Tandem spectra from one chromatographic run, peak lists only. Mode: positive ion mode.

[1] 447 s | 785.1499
data = [(359.0251,0.006),(361.0198,0.005),(767.1410,0.006),(768.1414,0.007),(785.1492,1.000)]

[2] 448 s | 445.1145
data = [(73.0101,0.458),(74.0110,0.057),(91.0239,0.170),(104.9684,0.045),(147.0403,0.240),(148.0401,0.073),(149.0193,0.557),(150.0212,0.093),(167.0312,0.594),(168.0319,0.062),(207.0125,0.151),(208.9941,0.043),(223.0437,0.099),(225.0242,0.625),(226.0264,0.146),(227.0053,0.096),(281.1374,0.057),(299.0505,0.127),(309.2047,0.052),(324.9773,0.128),(325.9699,0.106),(326.9748,0.050),(337.2012,0.067),(339.1461,0.076),(341.0061,0.397),(342.0079,0.128),(342.9895,0.354),(343.9874,0.108),(344.9800,0.067),(354.1730,0.050),(355.2145,0.055),(359.0183,1.000),(360.0168,0.241),(361.0172,0.231),(411.2426,0.072),(443.2682,0.391)]

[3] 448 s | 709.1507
data = [(223.0463,0.008),(225.0433,0.007),(299.0499,0.006),(355.0605,0.018),(356.0602,0.017),(357.0585,0.025),(358.0594,0.008),(431.0825,0.007),(691.1352,0.007),(707.1712,0.024),(709.1498,1.000)]

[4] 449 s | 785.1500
data = [(355.0616,0.005),(357.0554,0.006),(359.0243,0.008),(361.0192,0.006),(417.0276,0.006),(767.1384,0.007),(768.1421,0.006),(785.1494,1.000)]

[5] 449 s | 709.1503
data = [(223.0452,0.007),(225.0387,0.005),(299.0484,0.006),(300.0482,0.006),(301.0465,0.005),(355.0591,0.012),(356.0613,0.014),(357.0591,0.022),(358.0585,0.007),(431.0804,0.006),(691.1383,0.009),(692.1389,0.006),(707.1697,0.017),(709.1500,1.000)]

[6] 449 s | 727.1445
data = [(73.0104,0.190),(147.0396,0.372),(149.0198,0.721),(150.0202,0.132),(167.0321,0.698),(221.0650,0.428),(222.0661,0.111),(223.0443,0.175),(225.0235,0.333),(239.0782,1.000),(240.0794,0.153),(266.9843,0.118),(281.0363,0.291),(284.9956,0.261),(299.0492,0.821),(300.0508,0.213),(301.0453,0.127),(344.9671,0.220),(355.0596,0.399),(356.0627,0.145),(359.0180,0.183),(400.9780,0.593),(401.9791,0.170),(402.9758,0.120),(415.0316,0.262),(418.9884,0.786),(419.9879,0.305),(420.9889,0.190),(460.9447,0.276),(478.9568,0.227),(489.0506,0.264),(490.0488,0.142),(534.9661,0.634),(535.9666,0.273),(536.9650,0.304),(725.1353,0.117)]

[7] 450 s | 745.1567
data = [(73.0104,0.158),(147.0399,0.157),(149.0197,0.444),(167.0320,0.425),(221.0662,0.221),(223.0457,0.313),(224.0455,0.101),(225.0263,0.242),(239.0780,0.328),(281.0374,0.152),(284.9952,0.252),(285.9981,0.084),(299.0497,0.483),(300.0486,0.162),(344.9689,0.168),(355.0604,0.746),(356.0612,0.233),(357.0573,0.156),(359.0203,0.168),(400.9770,0.721),(401.9778,0.258),(402.9747,0.171),(415.0276,0.246),(416.0304,0.104),(418.9886,1.000),(419.9892,0.330),(420.9866,0.238),(460.9455,0.093),(474.9976,0.245),(475.9973,0.128),(476.9999,0.101),(489.0518,0.465),(490.0508,0.259),(491.0509,0.152),(534.9693,0.185),(535.9652,0.084)]

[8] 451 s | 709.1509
data = [(223.0472,0.008),(299.0479,0.007),(300.0563,0.006),(355.0603,0.014),(356.0664,0.007),(357.0595,0.013),(358.0612,0.006),(361.0195,0.008),(463.2760,0.007),(691.1428,0.012),(692.1426,0.007),(707.1691,0.041),(709.1508,1.000)]

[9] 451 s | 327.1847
data = [(140.0806,0.014),(176.8470,0.012),(197.0389,0.012),(200.0258,0.026),(215.0510,0.189),(215.1218,0.011),(216.0544,0.014),(225.0690,0.023),(232.8768,0.012),(233.1398,0.011),(236.0814,0.013),(238.8589,0.017),(239.0904,0.015),(240.1006,0.020),(241.0705,0.088),(242.0752,0.023),(243.1211,0.016),(253.1075,0.020),(256.0928,0.129),(256.2484,0.013),(257.0980,0.017),(269.1363,0.013),(271.1186,0.508),(272.1185,0.106),(281.1395,0.028),(297.1379,0.041),(299.1944,0.013),(327.1844,1.000)]

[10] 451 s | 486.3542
data = [(93.0367,0.031),(146.9782,0.027),(153.0653,0.031),(217.1013,0.025),(221.0262,0.029),(225.0243,0.039),(233.1344,0.214),(234.1423,0.072),(244.0874,0.030),(285.0023,0.032),(285.1729,0.028),(301.1639,0.110),(331.1768,0.043),(339.2175,0.038),(357.2296,0.048),(357.9707,0.027),(359.1746,0.191),(367.2172,0.043),(385.2313,1.000),(386.2324,0.260),(387.2361,0.062),(395.2314,0.026),(427.2556,0.054),(428.2145,0.045),(437.2959,0.026),(446.3092,0.027),(447.2877,0.060),(455.2326,0.043),(466.4116,0.025),(470.2650,0.651),(471.2679,0.286),(483.2527,0.041),(483.3592,0.043),(483.4015,0.033),(484.2860,0.050)]

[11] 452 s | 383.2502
data = [(95.0516,0.012),(107.0566,0.010),(109.0701,0.012),(135.0878,0.012),(159.0958,0.013),(177.0749,0.010),(197.0406,0.017),(215.0519,0.053),(216.0588,0.011),(217.1052,0.021),(229.1018,0.012),(233.1360,0.087),(239.0857,0.015),(241.0696,0.021),(255.0929,0.014),(256.0938,0.050),(257.0985,0.013),(271.1186,0.403),(272.1248,0.047),(283.1552,0.029),(285.1712,0.025),(286.1762,0.011),(293.1324,0.013),(297.1360,0.036),(312.1598,0.019),(323.1969,0.012),(325.1721,0.011),(327.1843,1.000),(328.1883,0.181),(329.1640,0.089),(330.1732,0.013),(339.2218,0.023),(341.2356,0.030),(367.2148,0.014),(381.2346,0.026),(381.3077,0.058)]

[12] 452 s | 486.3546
data = [(135.0889,0.050),(140.0513,0.028),(141.0257,0.028),(161.0719,0.026),(213.0740,0.027),(225.0321,0.056),(245.0977,0.049),(301.1695,0.081),(327.2156,0.036),(331.1761,0.070),(359.1771,0.063),(360.1758,0.039),(381.2344,0.065),(385.2291,0.181),(386.2343,0.047),(413.2647,0.088),(427.2393,0.279),(428.2474,0.087),(447.2768,0.127),(448.2773,0.047),(456.2467,0.026),(470.2632,1.000),(471.2690,0.264),(472.2750,0.044),(483.3723,0.036),(483.4715,0.025),(484.3065,0.048),(484.3781,0.035),(484.4754,0.032)]

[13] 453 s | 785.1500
data = [(116.0403,0.009),(149.0204,0.010),(219.1935,0.006),(223.0455,0.011),(299.0517,0.011),(355.0593,0.008),(357.0567,0.008),(357.1953,0.008),(359.0185,0.011),(361.0152,0.019),(416.0248,0.007),(417.0255,0.010),(435.2421,0.010),(451.2333,0.011),(529.4573,0.011),(530.4595,0.009),(531.4597,0.006),(559.1226,0.010),(594.9348,0.013),(595.9286,0.007),(596.9340,0.008),(598.9340,0.006),(668.9578,0.010),(699.4690,0.007),(727.1303,0.012),(729.1204,0.008),(729.4893,0.007),(767.1202,0.008),(781.1915,0.009),(781.4808,0.007),(782.1810,0.024),(782.4700,0.010),(783.1860,0.033),(783.4423,0.009),(783.5667,0.010),(785.1495,1.000)]

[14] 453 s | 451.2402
data = [(81.0335,0.016),(95.0215,0.015),(127.0458,0.014),(213.0764,0.033),(241.1431,0.039),(245.0999,0.014),(269.1387,0.130),(297.2059,0.046),(301.1672,0.048),(325.1985,0.017),(337.1670,0.019),(351.2164,0.013),(377.1995,0.020),(380.2241,0.018),(392.2246,0.064),(393.2344,0.020),(418.2332,0.017),(421.2589,0.020),(434.2564,0.019),(448.2897,0.020),(448.3443,0.015),(449.3237,0.028),(451.2409,1.000)]

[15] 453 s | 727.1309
data = [(95.0522,0.302),(109.0704,0.223),(121.0733,0.172),(123.0894,0.167),(135.0909,0.169),(137.1047,0.228),(140.9920,0.158),(149.1073,0.417),(161.1081,0.173),(163.1244,1.000),(167.0327,0.194),(175.1260,0.177),(177.1399,0.245),(191.1590,0.636),(192.1614,0.231),(193.1736,0.160),(203.1590,0.137),(205.1779,0.126),(217.1768,0.224),(231.1930,0.264),(232.1963,0.182),(239.0778,0.237),(299.0471,0.265),(337.2630,0.234),(338.2696,0.181),(355.0603,0.169),(369.3476,0.132),(400.9756,0.198),(418.9905,0.152),(511.4468,0.171),(512.4488,0.172),(529.4597,0.946),(530.4648,0.955),(531.4662,0.258),(725.1654,0.194),(727.1264,0.575)]

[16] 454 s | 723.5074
data = [(95.0542,0.084),(109.0705,0.100),(121.0717,0.060),(123.0887,0.086),(135.0897,0.136),(137.1059,0.124),(140.9920,0.163),(145.0603,0.112),(149.1060,0.178),(163.1237,0.369),(175.1266,0.086),(177.1418,0.156),(189.1427,0.083),(191.1588,0.403),(192.1629,0.059),(193.1741,0.134),(203.1596,0.073),(205.1749,0.100),(217.1759,0.093),(219.1921,0.065),(231.1931,0.206),(243.1932,0.068),(255.1788,0.078),(283.2293,0.066),(301.2397,0.077),(319.2510,0.081),(323.2469,0.078),(337.2632,0.197),(379.3132,0.068),(493.4330,0.072),(511.4475,0.156),(526.4773,0.087),(529.4592,1.000),(530.4616,0.406),(531.4644,0.065),(721.1843,0.109)]

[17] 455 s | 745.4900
data = [(73.0103,0.010),(147.0403,0.009),(149.0197,0.013),(167.0301,0.015),(223.0459,0.017),(225.0221,0.009),(239.0780,0.007),(284.9952,0.011),(299.0462,0.022),(344.9692,0.010),(355.0636,0.019),(356.0603,0.008),(400.9765,0.010),(415.0311,0.012),(418.9908,0.028),(419.9910,0.009),(420.9923,0.008),(435.2439,0.017),(489.0487,0.016),(490.0495,0.008),(534.9698,0.011),(535.9670,0.008),(569.4549,0.031),(570.4574,0.015),(594.9396,0.021),(595.9408,0.013),(596.9363,0.009),(608.9824,0.019),(609.9843,0.011),(610.9872,0.007),(624.9852,0.012),(655.4626,0.008),(742.4890,0.010),(742.9850,0.007),(743.4896,0.013),(745.4894,1.000)]

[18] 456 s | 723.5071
data = [(95.0526,0.091),(107.0556,0.057),(109.0710,0.102),(121.0731,0.063),(123.0872,0.127),(135.0890,0.129),(137.1064,0.160),(140.9918,0.128),(145.0601,0.101),(147.0908,0.081),(149.1071,0.192),(163.1245,0.374),(164.1275,0.066),(175.1247,0.094),(177.1413,0.195),(191.1588,0.350),(193.1756,0.052),(201.1438,0.070),(203.1604,0.066),(205.1752,0.066),(217.1762,0.132),(219.1931,0.083),(231.1937,0.181),(283.2281,0.068),(301.2409,0.075),(319.2553,0.063),(323.2495,0.052),(337.2643,0.190),(338.2679,0.066),(369.3458,0.069),(493.4337,0.090),(511.4462,0.152),(512.4462,0.061),(529.4587,1.000),(530.4637,0.456),(531.4658,0.076)]

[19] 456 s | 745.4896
data = [(74.0139,0.006),(149.0184,0.019),(167.0323,0.024),(225.0272,0.006),(266.2339,0.008),(285.0010,0.006),(299.0498,0.020),(344.9597,0.006),(355.0638,0.008),(356.0597,0.011),(359.0169,0.009),(401.9768,0.010),(417.0306,0.006),(418.9890,0.008),(461.2778,0.005),(489.0609,0.007),(534.9698,0.011),(550.9645,0.008),(569.4542,0.029),(570.4631,0.010),(594.9358,0.019),(595.9382,0.015),(608.9888,0.015),(609.9952,0.007),(610.9837,0.009),(624.9839,0.019),(625.9864,0.010),(654.4605,0.008),(654.9648,0.009),(710.5054,0.005),(727.5146,0.035),(728.5181,0.010),(729.5228,0.005),(742.4843,0.008),(743.4955,0.017),(745.4893,1.000)]

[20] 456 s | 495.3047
data = [(149.0196,0.036),(151.1287,0.017),(207.0101,0.023),(223.0464,0.026),(225.0238,0.048),(237.0629,0.122),(239.0544,0.015),(255.1171,0.016),(283.1127,0.014),(299.0474,0.051),(301.0444,0.019),(306.2184,0.014),(337.2024,0.014),(341.0065,0.030),(342.0065,0.027),(350.2120,0.035),(351.2204,0.024),(353.1708,0.024),(357.2325,0.020),(359.0170,0.064),(367.2174,0.015),(368.2271,0.018),(380.2240,0.097),(381.2391,0.028),(382.2424,0.027),(395.2113,0.021),(411.2561,0.015),(429.0809,0.021),(435.2420,0.017),(441.1809,0.081),(453.2628,0.018),(461.3507,0.019),(464.2736,0.045),(465.2717,0.019),(493.2892,0.031),(495.3044,1.000)]

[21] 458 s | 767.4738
data = [(73.0101,0.017),(89.0084,0.015),(107.0215,0.016),(149.0185,0.017),(163.0345,0.018),(194.9826,0.016),(299.0544,0.023),(344.9679,0.015),(442.3121,0.015),(520.9200,0.023),(521.9190,0.033),(534.9680,0.037),(535.9600,0.015),(550.9528,0.032),(552.9697,0.018),(559.1275,0.015),(560.1305,0.014),(594.9353,0.067),(595.9363,0.049),(596.9332,0.021),(607.4722,0.018),(608.9882,0.070),(609.9905,0.043),(610.9780,0.037),(612.9483,0.021),(624.9783,0.043),(625.9841,0.031),(626.9818,0.033),(652.4825,0.017),(657.0470,0.018),(659.0511,0.014),(731.0820,0.014),(750.4688,0.020),(765.4839,0.022),(765.5344,0.016),(767.4738,1.000)]

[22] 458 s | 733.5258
data = [(134.0182,0.049),(149.0199,0.068),(167.0323,0.062),(180.0068,0.116),(265.2023,0.065),(272.2448,0.134),(275.1863,0.054),(299.0445,0.046),(326.9573,0.061),(344.9684,0.111),(362.2271,0.067),(363.2254,0.047),(425.2594,0.060),(426.2492,0.068),(443.2647,0.051),(479.2907,0.057),(499.3004,0.056),(520.9142,0.096),(534.9642,0.049),(535.9695,0.048),(536.9572,0.089),(538.9348,0.051),(594.9374,1.000),(595.9332,0.451),(596.9343,0.397),(597.9354,0.228),(608.9874,0.173),(609.9905,0.062),(610.9770,0.094),(612.9508,0.125),(669.9548,0.048),(715.5161,0.119),(716.5153,0.077),(730.4786,0.264),(730.9783,0.389),(731.4833,0.187)]

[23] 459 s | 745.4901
data = [(147.0380,0.010),(148.0349,0.010),(149.0196,0.018),(167.0321,0.020),(225.0238,0.015),(239.0776,0.020),(252.2172,0.010),(281.0348,0.011),(299.0497,0.011),(300.0518,0.013),(355.0594,0.032),(359.0211,0.017),(415.0231,0.012),(416.0269,0.011),(489.0544,0.012),(534.9685,0.014),(535.9670,0.016),(550.9588,0.013),(569.4558,0.028),(570.4565,0.011),(594.9363,0.037),(595.9370,0.016),(596.9304,0.015),(608.9903,0.021),(609.9891,0.018),(610.9812,0.016),(624.9846,0.018),(625.9777,0.009),(626.9879,0.011),(708.4565,0.014),(709.5169,0.010),(727.5109,0.037),(728.5163,0.015),(742.5129,0.014),(743.4863,0.022),(745.4897,1.000)]

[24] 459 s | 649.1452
data = [(167.0311,0.017),(224.0426,0.018),(250.2376,0.021),(265.0623,0.015),(280.2496,0.016),(299.0392,0.021),(301.0533,0.016),(325.1685,0.016),(355.0589,0.019),(358.0673,0.026),(362.2640,0.018),(363.2609,0.017),(378.2521,0.021),(397.3521,0.015),(503.4979,0.018),(577.0792,0.015),(618.3668,0.017),(619.1116,0.020),(628.4963,0.026),(646.4443,0.023),(646.5192,0.029),(647.1625,0.044),(647.4344,0.040),(647.5711,0.718),(649.1459,1.000)]

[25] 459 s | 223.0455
data = [(73.0108,0.088),(132.9318,0.077),(169.0121,0.132),(190.9801,0.417),(191.9827,0.107),(207.0123,0.619),(208.0164,0.089),(208.9922,1.000),(209.9978,0.068),(210.9919,0.094)]

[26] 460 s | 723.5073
data = [(95.0523,0.174),(109.0711,0.116),(121.0709,0.079),(123.0890,0.116),(135.0888,0.082),(137.1050,0.145),(140.9919,0.185),(145.0610,0.130),(147.0913,0.113),(149.1077,0.224),(161.1069,0.065),(163.1240,0.427),(164.1279,0.098),(175.1261,0.167),(177.1411,0.179),(189.1445,0.069),(191.1578,0.375),(193.1745,0.082),(203.1595,0.138),(205.1743,0.078),(217.1765,0.121),(219.1910,0.076),(231.1937,0.187),(232.1991,0.066),(283.2274,0.132),(301.2412,0.100),(337.2634,0.222),(493.4398,0.142),(511.4448,0.129),(512.4501,0.065),(529.4592,1.000),(530.4620,0.464),(531.4675,0.093),(686.4557,0.067),(686.9592,0.096),(721.4962,0.070)]

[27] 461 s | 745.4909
data = [(73.0102,0.020),(147.0412,0.024),(149.0195,0.044),(167.0296,0.027),(225.0242,0.014),(281.0382,0.022),(299.0464,0.034),(310.2206,0.012),(311.2835,0.023),(328.2400,0.025),(344.9736,0.018),(346.2458,0.014),(355.0562,0.029),(400.9806,0.014),(415.0317,0.018),(418.9859,0.025),(419.9921,0.016),(426.2482,0.012),(489.0466,0.016),(534.9724,0.026),(536.9579,0.014),(538.9204,0.012),(550.9622,0.013),(569.4656,0.027),(594.9344,0.041),(596.9366,0.025),(608.9875,0.031),(609.9828,0.012),(610.9926,0.012),(708.4624,0.038),(708.9700,0.047),(727.5176,0.027),(729.5283,0.023),(742.4975,0.016),(743.5079,0.036),(745.4897,1.000)]

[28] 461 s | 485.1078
data = [(309.2072,0.013),(337.2084,0.028),(339.2205,0.011),(367.2192,0.013),(379.1438,0.091),(380.1474,0.027),(395.2185,0.011),(411.1709,0.444),(412.1784,0.102),(413.1772,0.018),(427.2063,0.017),(468.4363,0.013),(483.2672,1.000),(483.3648,0.015),(485.1062,0.108)]

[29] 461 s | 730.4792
data = [(73.0114,0.021),(144.0512,0.014),(149.0207,0.027),(167.0345,0.024),(177.0882,0.021),(221.0666,0.014),(223.0442,0.021),(225.0247,0.015),(232.1123,0.013),(239.0786,0.029),(278.2275,0.013),(299.0500,0.035),(301.0578,0.012),(355.0609,0.020),(415.0287,0.020),(418.9878,0.018),(489.0499,0.034),(534.9670,0.048),(535.9647,0.023),(536.9681,0.013),(549.0191,0.020),(594.9361,0.065),(595.9378,0.060),(596.9402,0.036),(608.9866,0.035),(609.9995,0.019),(610.9764,0.021),(668.9625,0.017),(712.5412,0.013),(727.1467,0.053),(727.4335,0.014),(728.0032,0.015),(728.1414,0.024),(728.4407,0.013),(728.5103,0.014),(730.4792,1.000)]

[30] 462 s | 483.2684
data = [(137.1067,0.007),(223.0477,0.023),(225.0244,0.018),(227.0232,0.007),(263.1475,0.032),(281.0368,0.015),(299.0475,0.030),(300.0508,0.009),(379.1447,0.157),(380.1479,0.040),(380.4173,0.014),(393.2046,0.014),(395.2074,0.013),(411.1716,0.663),(412.1755,0.164),(413.1830,0.018),(424.2195,0.011),(425.2219,0.012),(426.2246,0.008),(427.2002,0.010),(468.4404,0.011),(480.5473,0.008),(481.2856,0.021),(481.3484,0.008),(483.2680,1.000)]

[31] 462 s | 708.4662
data = [(89.0266,0.009),(113.1019,0.005),(133.0586,0.018),(144.0498,0.006),(177.0896,0.015),(191.1592,0.006),(529.4631,0.012),(530.4581,0.005),(705.4382,0.009),(705.5095,0.013),(705.9830,0.005),(706.4507,0.007),(706.5114,0.008),(708.4649,1.000)]

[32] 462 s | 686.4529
data = [(89.0277,0.005),(133.0587,0.012),(144.0480,0.009),(149.0195,0.006),(166.0681,0.008),(167.0329,0.006),(177.0862,0.006),(188.0845,0.006),(355.0618,0.010),(359.0205,0.008),(460.9503,0.007),(461.9468,0.005),(475.0010,0.005),(534.9633,0.015),(683.4881,0.014),(684.4796,0.014),(686.4526,1.000)]

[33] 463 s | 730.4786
data = [(73.0111,0.090),(147.0403,0.140),(149.0183,0.266),(150.0211,0.077),(167.0314,0.217),(221.0677,0.109),(225.0259,0.068),(239.0793,0.141),(299.0514,0.129),(344.9652,0.062),(355.0612,0.138),(400.9787,0.061),(402.9752,0.060),(415.0324,0.125),(418.9928,0.067),(419.9945,0.075),(460.9471,0.115),(475.9971,0.073),(489.0543,0.094),(534.9705,0.390),(535.9703,0.203),(536.9688,0.121),(594.9361,0.294),(595.9340,0.088),(608.9890,0.185),(609.9854,0.073),(610.9821,0.052),(623.0405,0.161),(642.9469,0.059),(668.9496,0.053),(686.4486,0.067),(727.1447,1.000),(727.4198,0.056),(728.1416,0.997),(728.4897,0.055),(730.4781,0.658)]

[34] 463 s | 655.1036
data = [(73.0109,0.105),(147.0412,0.366),(149.0193,0.975),(150.0171,0.147),(167.0322,0.464),(168.0353,0.223),(225.0249,0.195),(226.0281,0.112),(239.0796,0.363),(250.2391,0.139),(281.0322,0.148),(283.0185,0.099),(299.0507,0.108),(300.0532,0.123),(344.9674,0.133),(400.9774,0.138),(415.0219,0.099),(416.0356,0.146),(418.9911,0.205),(419.9878,0.179),(460.9426,0.313),(461.9420,0.096),(462.9488,0.134),(466.4602,0.206),(478.9536,0.312),(519.9379,0.147),(534.9674,1.000),(535.9703,0.740),(536.9655,0.443),(537.9755,0.133),(549.0317,0.115),(552.9818,0.233),(553.9743,0.129),(639.5756,0.101),(652.4926,0.135),(653.4503,0.098)]

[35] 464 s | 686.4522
data = [(89.0258,0.005),(133.0584,0.011),(144.0513,0.010),(166.0653,0.007),(177.0896,0.008),(619.0978,0.005),(686.4517,1.000)]

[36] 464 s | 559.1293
data = [(223.0443,0.034),(224.0485,0.019),(225.0407,0.026),(226.0288,0.013),(227.0225,0.021),(266.9869,0.005),(281.0359,0.006),(283.0347,0.014),(284.9984,0.016),(286.0009,0.007),(286.9944,0.026),(299.0465,0.020),(300.0502,0.015),(301.0488,0.022),(302.0488,0.007),(355.0628,0.015),(356.0633,0.020),(357.0587,0.065),(358.0568,0.010),(359.0560,0.005),(556.4302,0.008),(556.5457,0.005),(557.4360,0.035),(559.1289,1.000)]

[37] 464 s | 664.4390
data = [(89.0269,0.008),(133.0578,0.010),(166.0674,0.005),(177.0905,0.008),(188.0842,0.005),(661.4716,0.005),(664.4379,1.000)]

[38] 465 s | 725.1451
data = [(95.0520,0.051),(109.0705,0.061),(121.0719,0.040),(123.0888,0.046),(135.0886,0.053),(137.1044,0.048),(145.0617,0.059),(147.0915,0.053),(149.1070,0.103),(163.1234,0.180),(167.0321,0.052),(175.1259,0.056),(191.1594,0.122),(193.1749,0.053),(205.1744,0.050),(217.1756,0.046),(219.1918,0.040),(231.1959,0.081),(243.1994,0.037),(283.2307,0.044),(299.0451,0.056),(337.2653,0.082),(511.4460,0.046),(529.4594,0.334),(530.4658,0.102),(642.4288,0.056),(642.9302,0.059),(664.4363,0.041),(686.4548,0.037),(687.4687,0.049),(722.1871,0.081),(723.1787,0.088),(723.4573,0.038),(723.5022,0.038),(723.5870,0.070),(725.1461,1.000)]

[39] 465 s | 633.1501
data = [(73.0112,0.006),(149.0193,0.006),(223.0454,0.031),(224.0469,0.016),(225.0412,0.018),(226.0267,0.006),(227.0237,0.009),(266.9838,0.007),(268.9844,0.007),(281.0374,0.010),(282.0385,0.006),(283.0352,0.009),(284.9959,0.017),(285.9962,0.013),(286.9944,0.015),(299.0503,0.019),(300.0496,0.013),(301.0470,0.022),(343.0065,0.006),(355.0610,0.032),(356.0612,0.032),(357.0588,0.065),(358.0590,0.022),(359.0197,0.008),(359.0560,0.006),(360.0207,0.005),(361.0169,0.016),(371.0931,0.008),(372.0921,0.007),(373.0904,0.014),(431.0820,0.008),(631.1349,0.010),(633.1500,1.000)]

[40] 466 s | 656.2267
data = [(73.0107,0.075),(149.0200,0.047),(167.0313,0.123),(210.9998,0.049),(223.0448,0.335),(224.0467,0.051),(225.0286,0.075),(226.0265,0.037),(239.0762,0.079),(240.0792,0.066),(266.9846,0.083),(281.0360,0.118),(284.9955,0.203),(285.9961,0.040),(286.9936,0.039),(297.0684,0.038),(299.0486,0.268),(300.0488,0.088),(301.0462,0.069),(303.0090,0.055),(341.0075,0.051),(355.0606,1.000),(356.0606,0.403),(357.0584,0.271),(358.0584,0.051),(359.0196,0.164),(360.0203,0.048),(371.0920,0.287),(372.0931,0.091),(373.0841,0.064),(429.0824,0.113),(430.0830,0.057),(445.1175,0.048),(467.0962,0.059),(534.9680,0.066),(541.1157,0.065)]

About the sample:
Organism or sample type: Rivulariaceae (cyanobacteria)
Mass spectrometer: maXis
Method: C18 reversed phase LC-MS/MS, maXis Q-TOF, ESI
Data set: Cyanobacteria extracts and fractions - LC-MSMS
Tags: Rivulariaceae, Cyanobacteria
